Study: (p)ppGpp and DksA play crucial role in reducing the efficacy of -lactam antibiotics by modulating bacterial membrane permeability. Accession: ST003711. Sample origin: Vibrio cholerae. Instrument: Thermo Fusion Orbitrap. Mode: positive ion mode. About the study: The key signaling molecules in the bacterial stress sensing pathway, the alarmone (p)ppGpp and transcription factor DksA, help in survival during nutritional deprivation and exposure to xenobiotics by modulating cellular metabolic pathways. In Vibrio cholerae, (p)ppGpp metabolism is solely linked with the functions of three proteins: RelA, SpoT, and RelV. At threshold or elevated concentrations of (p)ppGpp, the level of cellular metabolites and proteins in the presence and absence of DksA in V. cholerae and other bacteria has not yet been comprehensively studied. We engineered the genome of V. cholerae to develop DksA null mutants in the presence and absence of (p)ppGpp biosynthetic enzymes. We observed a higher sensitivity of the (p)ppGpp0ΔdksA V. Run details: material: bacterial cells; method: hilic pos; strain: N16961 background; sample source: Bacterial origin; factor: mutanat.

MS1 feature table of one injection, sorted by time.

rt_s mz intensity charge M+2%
144 261.037 2.2e4 - -
144 282.120 1.5e4 - -
144 477.951 1.4e4 - -
144 137.059 1.3e4 - -
144 511.931 1.2e4 - -
144 214.253 1.0e4 - -
144 661.793 8.0e3 - -
144 324.712 7.4e3 - -
144 663.790 7.2e3 - -
144 247.165 6.7e3 - -
144 883.461 6.7e3 - -
144 924.358 6.6e3 - -
144 461.164 6.5e3 - -
144 860.534 6.0e3 - -
144 357.240 5.9e3 - -
144 735.725 5.6e3 - -
144 351.330 5.1e3 - -
144 302.745 4.7e3 - -
146 437.998 5.1e4 1 -
146 346.347 2.8e4 1 -
146 587.861 1.6e4 - -
146 384.163 1.4e4 - -
146 285.290 1.3e4 - -
146 395.400 1.2e4 - -
146 901.432 9.0e3 - -
146 589.858 8.6e3 - -
146 330.105 7.7e3 - -
146 357.115 7.2e3 - -
146 392.928 6.8e3 - -
146 293.175 6.4e3 - -
146 719.751 6.3e3 - -
146 721.749 4.7e3 - -
148 384.772 7.1e3 - -
148 495.957 6.0e3 - -
148 118.123 5.4e3 - -
150 332.256 1.9e4 - -
150 332.408 1.5e4 - -
150 306.869 1.5e4 - -
150 248.222 1.4e4 - -
150 370.842 7.8e3 - -
150 482.835 7.2e3 - -
150 342.105 7.2e3 - -
150 445.120 5.5e3 - -
150 412.897 4.7e3 - -
152 170.092 3.8e4 - -
152 222.977 3.5e4 - -
152 296.910 2.2e4 - -
152 422.024 1.8e4 - -
152 408.902 1.7e4 - -
152 500.104 1.3e4 - -
152 298.907 1.2e4 - -
152 280.936 1.1e4 - -
152 119.035 9.8e3 - -
152 484.832 7.1e3 - -
152 137.473 7.1e3 - -
152 136.621 6.8e3 - -
152 659.796 6.3e3 - -
152 184.144 5.8e3 - -
152 91.054 5.4e3 - -
152 309.247 5.1e3 - -
152 324.864 4.8e3 - -
153 195.099 5.5e4 - -
153 175.999 3.6e4 - -
153 410.900 2.0e4 - -
153 398.797 1.5e4 - -
153 215.139 1.1e4 - -
153 188.092 8.6e3 - -
153 548.659 7.0e3 - -
153 532.685 6.7e3 - -
153 356.965 6.5e3 - -
153 110.035 6.3e3 - -
153 649.966 6.2e3 - -
153 460.903 6.0e3 - -
153 116.071 5.6e3 - -
153 458.905 5.3e3 - -
155 140.002 5.3e4 - -
155 295.066 3.1e4 - -
155 196.984 2.1e4 - -
155 402.021 1.5e4 - -
155 184.064 1.1e4 - -
155 384.820 7.4e3 - -
155 647.969 7.0e3 - -
155 136.951 6.7e3 - -
155 546.662 6.3e3 - -
155 400.794 5.8e3 - -
155 549.886 5.6e3 - -
155 248.186 5.4e3 - -
155 196.952 5.4e3 - -
157 166.951 3.7e4 - -
157 327.107 1.9e4 - -
157 302.894 1.7e4 - -
157 114.066 1.1e4 - -
157 382.823 1.1e4 - -
157 338.261 9.4e3 - -
157 331.125 9.3e3 - -
157 380.826 9.3e3 - -
157 442.931 9.2e3 - -
157 466.585 9.1e3 - -
157 137.061 7.6e3 - -
157 137.027 7.5e3 - -
157 530.688 7.3e3 - -
157 424.021 7.2e3 - -
157 290.233 6.9e3 - -
157 499.338 6.7e3 - -
157 451.173 5.8e3 - -
157 150.977 5.6e3 - -
157 226.048 5.4e3 - -
157 168.949 4.8e3 - -
159 272.186 4.9e4 - -
159 304.366 3.7e4 1 -
159 212.237 3.0e4 - -
159 475.954 2.6e4 1 -
159 165.051 2.2e4 - -
159 304.239 2.1e4 - -
159 305.716 1.8e4 - -
159 91.055 1.7e4 - -
159 328.114 1.3e4 - -
159 304.359 1.1e4 - -
159 513.928 9.5e3 - -
159 322.867 6.8e3 - -
159 207.159 6.6e3 - -
159 153.060 6.5e3 - -
159 200.023 5.9e3 - -
159 220.902 5.0e3 - -
159 250.105 4.9e3 - -
160 181.028 4.7e4 - -
160 404.143 2.3e4 - -
160 396.800 1.1e4 - -
160 214.956 1.1e4 - -
160 298.347 9.3e3 - -
160 327.094 8.3e3 - -
160 137.030 5.2e3 - -
162 304.235 3.4e4 - -
162 303.990 2.4e4 - -
162 304.613 1.0e4 - -
162 679.552 8.6e3 - -
162 334.303 7.4e3 - -
162 291.775 5.3e3 - -
162 551.884 5.0e3 - -
164 244.263 2.7e4 - -
164 439.995 2.4e4 - -
164 585.863 1.3e4 - -
164 325.102 9.4e3 - -
164 465.017 9.3e3 - -
164 164.057 8.3e3 - -
164 332.218 8.0e3 - -
164 459.980 7.3e3 - -
164 243.288 7.3e3 - -
164 222.020 6.1e3 - -
164 99.081 5.4e3 - -
164 215.845 5.4e3 - -
166 348.092 3.8e4 - -
166 412.321 3.3e4 - -
166 290.284 2.4e4 - -
166 217.155 1.5e4 - -
166 571.886 1.1e4 - -
166 689.168 9.3e3 - -
166 569.889 9.2e3 - -
166 405.146 6.2e3 - -
166 172.851 5.4e3 - -
166 366.070 4.9e3 - -
166 81.045 4.8e3 - -
166 643.822 4.6e3 - -
167 288.192 1.9e4 - -
167 269.101 1.6e4 - -
167 544.512 1.2e4 - -
167 502.973 9.0e3 - -
167 347.314 8.7e3 - -
167 436.254 8.2e3 - -
167 293.191 6.7e3 - -
167 497.954 6.1e3 - -
167 310.223 5.6e3 - -
167 151.097 5.6e3 - -
167 282.279 5.5e3 - -
169 260.761 5.2e4 - -
169 334.693 3.6e4 - -
169 247.094 2.6e4 - -
169 318.720 2.1e4 - -
169 346.310 1.9e4 - -
169 468.582 1.9e4 - -
169 83.061 1.7e4 - -
169 817.714 1.5e4 - -
169 158.013 1.4e4 - -
169 392.652 1.4e4 - -
169 488.551 1.3e4 - -
169 414.618 1.2e4 - -
169 560.486 1.2e4 - -
169 437.642 1.1e4 - -
169 903.429 1.0e4 - -
169 398.644 9.4e3 - -
169 482.559 8.8e3 - -
169 664.457 8.5e3 - -
169 618.444 8.2e3 - -
169 266.088 8.0e3 - -
169 929.313 7.8e3 - -
169 528.538 7.1e3 - -
169 889.452 6.8e3 - -
169 922.361 6.5e3 - -
169 132.102 6.4e3 - -
169 283.225 5.9e3 - -
169 925.319 4.9e3 - -
169 227.175 4.9e3 - -
171 262.758 5.7e4 - -
171 336.691 5.7e4 - -
171 441.332 4.0e4 1 -
171 320.717 3.4e4 - -
171 338.688 3.4e4 - -
171 410.623 3.1e4 - -
171 221.170 2.7e4 - -
171 246.784 2.4e4 - -
171 244.787 2.2e4 - -
171 396.647 2.0e4 - -
171 340.686 1.7e4 - -
171 408.626 1.6e4 - -
171 116.891 1.6e4 - -
171 859.573 1.5e4 - -
171 205.047 1.5e4 - -
171 318.202 1.4e4 - -
171 452.608 1.2e4 - -
171 347.736 1.1e4 - -
171 542.515 1.1e4 - -
171 248.781 1.0e4 - -
171 562.483 9.4e3 - -
171 345.739 8.3e3 - -
171 304.743 8.2e3 - -
171 164.022 7.8e3 - -
171 620.442 7.5e3 - -
171 883.460 7.0e3 - -
171 287.222 6.8e3 - -
171 924.358 6.8e3 - -
171 306.264 6.7e3 - -
171 813.720 6.2e3 - -
171 759.222 6.1e3 - -
171 266.753 6.1e3 - -
171 502.265 5.3e3 - -
171 273.803 5.3e3 - -
171 564.480 5.3e3 - -
171 525.281 4.6e3 - -
171 137.107 4.6e3 - -
173 186.076 3.0e4 - -
173 336.046 2.8e4 - -
173 425.952 2.5e4 - -
173 204.028 2.3e4 - -
173 291.049 1.8e4 - -
173 499.885 1.6e4 - -
173 378.675 1.0e4 - -
173 721.507 7.4e3 - -
173 421.668 7.1e3 - -
173 435.645 7.1e3 - -
173 284.295 6.2e3 - -
173 920.364 6.2e3 - -
173 199.169 6.0e3 - -
173 530.535 5.4e3 - -
173 115.050 4.6e3 - -
173 511.194 4.6e3 - -
174 117.091 4.1e4 - -
174 286.311 2.8e4 - -
174 412.621 2.6e4 - -
174 819.711 2.0e4 - -
174 796.785 1.9e4 - -
174 138.055 1.7e4 - -
174 189.073 1.7e4 - -
174 798.782 1.5e4 - -
174 777.852 1.5e4 - -
174 501.882 1.4e4 - -
174 866.525 1.4e4 - -
174 794.787 1.3e4 - -
174 843.599 1.3e4 - -
174 815.717 1.2e4 - -
174 842.638 1.1e4 - -
174 282.222 1.0e4 - -
174 824.666 1.0e4 - -
174 558.489 9.6e3 - -
174 803.737 9.5e3 - -
174 821.708 9.3e3 - -
174 906.387 8.9e3 - -
174 779.849 8.5e3 - -
174 847.593 8.2e3 - -
174 868.523 8.2e3 - -
174 841.601 8.1e3 - -
174 328.223 8.1e3 - -
174 878.505 7.4e3 - -
174 799.743 7.3e3 - -
174 782.808 7.2e3 - -
174 908.384 6.9e3 - -
174 792.790 6.7e3 - -
174 90.055 6.4e3 - -
174 756.923 6.4e3 - -
174 139.148 5.5e3 - -
174 409.272 5.3e3 - -
174 692.377 5.2e3 - -
174 585.507 5.2e3 - -
176 484.254 4.8e4 - -
176 162.058 4.4e4 - -
176 126.066 4.3e4 - -
176 394.649 3.1e4 - -
176 302.284 2.5e4 - -
176 264.755 2.4e4 - -
176 446.239 1.9e4 - -
176 490.265 1.7e4 - -
176 363.710 1.6e4 - -
176 838.643 1.4e4 - -
176 318.191 1.3e4 - -
176 454.605 1.2e4 - -
176 546.509 9.9e3 - -
176 885.457 8.5e3 - -
176 298.115 8.1e3 - -
176 365.707 7.9e3 - -
176 616.447 7.3e3 - -
176 252.181 7.3e3 - -
176 380.673 7.3e3 - -
176 820.672 6.9e3 - -
176 511.575 6.6e3 - -
176 439.640 6.5e3 - -
176 423.666 6.3e3 - -
176 419.671 6.3e3 - -
176 910.382 5.9e3 - -
176 905.426 5.8e3 - -
176 611.185 5.7e3 - -
176 899.435 5.6e3 - -
176 329.173 5.5e3 - -
176 200.184 5.0e3 - -
176 764.349 5.0e3 - -
176 541.349 4.9e3 - -
178 359.229 6.3e4 - -
178 346.222 4.1e4 - -
178 171.028 2.8e4 - -
178 155.054 1.1e4 - -
178 497.598 6.7e3 - -
178 513.572 6.1e3 - -
178 131.082 5.3e3 - -
180 320.295 5.1e4 1 -
180 237.109 2.8e4 - -
180 385.343 2.3e4 1 -
180 127.073 1.2e4 - -
180 473.265 1.0e4 - -
180 389.239 7.6e3 - -
180 236.915 6.3e3 - -
180 336.071 6.0e3 - -
182 231.170 4.7e4 - -
182 296.030 4.6e4 - -
182 233.150 4.3e4 - -
182 369.962 4.3e4 - -
182 367.311 4.2e4 - -
182 304.187 1.4e4 - -
182 385.245 1.0e4 - -
182 490.286 6.7e3 - -
182 153.127 4.9e3 - -
182 134.063 4.8e3 - -
182 235.190 4.6e3 - -
183 358.207 1.7e4 - -
183 402.234 1.2e4 - -
183 460.277 8.0e3 - -
185 203.139 4.9e4 - -
185 150.113 3.4e4 - -
185 263.139 3.2e4 - -
185 348.326 3.1e4 1 -
185 290.171 2.4e4 - -
185 318.279 2.3e4 - -
185 345.214 2.1e4 - -
185 111.981 1.1e4 - -
185 223.135 1.1e4 - -
185 223.289 4.6e3 - -
187 231.134 6.5e4 - -
187 377.146 5.1e4 1 -
187 242.284 4.2e4 - -
187 289.187 4.1e4 - -
187 95.024 3.5e4 - -
187 357.326 3.2e4 - -
187 276.155 2.3e4 - -
187 229.155 2.1e4 - -
187 260.161 1.9e4 - -
187 314.207 1.8e4 - -
187 279.894 1.6e4 - -
187 254.967 1.6e4 - -
187 663.454 1.5e4 - -
187 246.145 1.2e4 - -
187 207.965 8.8e3 - -
187 300.192 8.6e3 - -
187 387.322 7.6e3 - -
187 295.046 6.3e3 - -
187 328.899 6.2e3 - -
189 360.995 6.2e4 - -
189 244.264 4.3e4 - -
189 291.228 3.9e4 - -
189 361.139 3.4e4 - -
189 367.238 2.7e4 - -
189 259.104 1.7e4 - -
189 112.037 1.2e4 - -
189 564.338 9.7e3 - -
189 215.223 8.8e3 - -
189 223.125 5.2e3 - -
189 139.148 4.6e3 - -
190 187.962 5.0e4 - -
190 200.237 3.2e4 - -
190 214.253 2.1e4 - -
190 112.065 1.8e4 - -
190 112.036 1.7e4 - -
190 228.232 1.4e4 - -
190 373.801 1.4e4 - -
